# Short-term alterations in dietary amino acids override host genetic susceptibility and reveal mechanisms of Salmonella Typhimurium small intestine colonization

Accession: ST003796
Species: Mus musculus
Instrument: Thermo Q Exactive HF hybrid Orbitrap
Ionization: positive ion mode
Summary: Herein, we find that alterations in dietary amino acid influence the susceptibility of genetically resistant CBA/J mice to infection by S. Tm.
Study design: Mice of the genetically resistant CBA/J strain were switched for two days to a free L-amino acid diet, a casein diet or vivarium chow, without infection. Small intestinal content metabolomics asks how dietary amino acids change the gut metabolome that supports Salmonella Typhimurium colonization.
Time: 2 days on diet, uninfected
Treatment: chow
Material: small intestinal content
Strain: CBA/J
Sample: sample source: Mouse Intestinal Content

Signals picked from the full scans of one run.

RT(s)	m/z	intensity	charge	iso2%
545	491.2250	1.4e6	1	-
545	391.1458	4.8e5	1	-
546	364.1349	4.7e5	-	-
546	333.1404	1.0e6	1	-
546	422.2496	7.9e5	-	-
546	308.1339	5.4e5	1	-
546	336.1401	5.0e5	-	-
547	713.8465	8.8e5	-	-
547	500.9246	2.6e6	3	-
547	398.2034	1.7e6	1	-
547	332.1564	1.6e6	1	-
547	440.2253	8.3e5	-	-
547	888.4056	5.5e5	1	12
547	375.2238	3.6e6	1	-
547	262.1227	6.7e5	1	-
547	360.0699	6.6e5	-	-
548	712.8436	2.9e6	2	-
548	220.0929	2.1e6	1	-
548	188.1157	1.2e6	-	-
548	752.3873	9.0e5	-	-
548	244.1293	1.1e6	1	-
548	404.1776	5.4e5	1	-
548	321.1292	4.8e5	-	-
548	527.1583	3.0e6	1	5
548	695.2352	8.8e5	1	-
548	700.2931	6.0e5	2	-
548	505.1762	5.3e5	1	-
548	330.1182	4.9e5	-	-
548	428.1763	4.7e5	-	-
549	459.2924	1.5e6	1	-
549	588.3715	8.7e5	1	-
549	343.1234	8.5e5	1	-
549	376.1826	6.3e5	1	-
549	431.2613	5.1e5	1	-
549	369.1881	4.6e5	1	-
549	325.1128	1.4e6	-	-
549	320.1087	1.3e6	-	-
549	147.1128	5.2e5	-	-
549	241.0488	4.5e5	-	-
549	543.3249	1.2e6	1	-
549	491.7511	9.5e5	2	-
549	544.2362	6.8e5	-	-
550	574.2871	5.2e5	-	-
550	189.1710	1.2e6	1	-
550	235.0925	2.2e6	1	-
550	157.0739	4.9e5	-	-
551	573.7853	9.0e5	1	-
551	257.1971	4.6e5	1	-
551	265.2386	1.3e6	1	-
551	439.1420	1.4e6	-	-
552	679.2878	6.5e5	1	-
552	158.0925	1.5e6	1	-
552	74.0964	3.1e6	-	-
552	418.1634	7.3e5	-	-
552	116.0705	1.6e6	1	-
552	174.5336	4.7e5	-	-
553	130.0975	2.8e6	1	-
553	255.1073	2.2e6	1	-
553	158.0925	1.8e6	-	-
553	290.2073	9.7e5	1	-
553	828.3956	6.0e5	1	-
553	292.1137	1.5e6	-	-
553	591.2718	1.5e6	1	8
553	523.3422	9.4e5	1	-
553	70.0651	6.5e5	-	-
553	175.7073	4.9e5	-	-
554	130.0975	3.0e6	1	-
554	389.6955	9.2e5	2	-
554	827.8939	7.4e5	-	-
554	197.1009	5.7e5	-	-
554	176.1247	5.3e5	-	-
554	260.1717	7.1e5	1	-
554	70.0651	6.0e5	-	-
554	319.1247	4.7e5	-	-
555	175.1153	1.8e6	-	-
555	176.1162	3.0e6	-	-
555	175.1149	1.8e6	-	-
555	677.3408	4.9e5	3	-
555	695.3095	5.2e5	2	-
556	130.0975	2.3e6	-	-
556	606.8037	7.9e5	2	-
556	318.1407	1.4e6	1	-
557	433.2040	2.5e6	1	3
557	74.0964	3.3e6	-	-
557	503.2933	1.2e6	1	-
558	220.0928	1.3e6	1	-
558	558.2518	6.7e5	1	-
558	800.4073	6.5e5	2	-
558	825.3730	5.7e5	1	-
558	447.7500	8.0e5	2	-
558	333.1403	5.5e5	1	-
559	618.3205	1.3e6	1	8
559	397.2193	6.5e5	1	-
559	857.4643	1.0e6	2	-
559	568.2838	3.5e6	1	-
559	571.9787	8.7e5	-	-
559	459.2924	6.1e5	1	-
559	572.6475	4.6e5	-	-
560	333.2131	4.5e5	-	-
560	358.1971	5.1e5	1	-
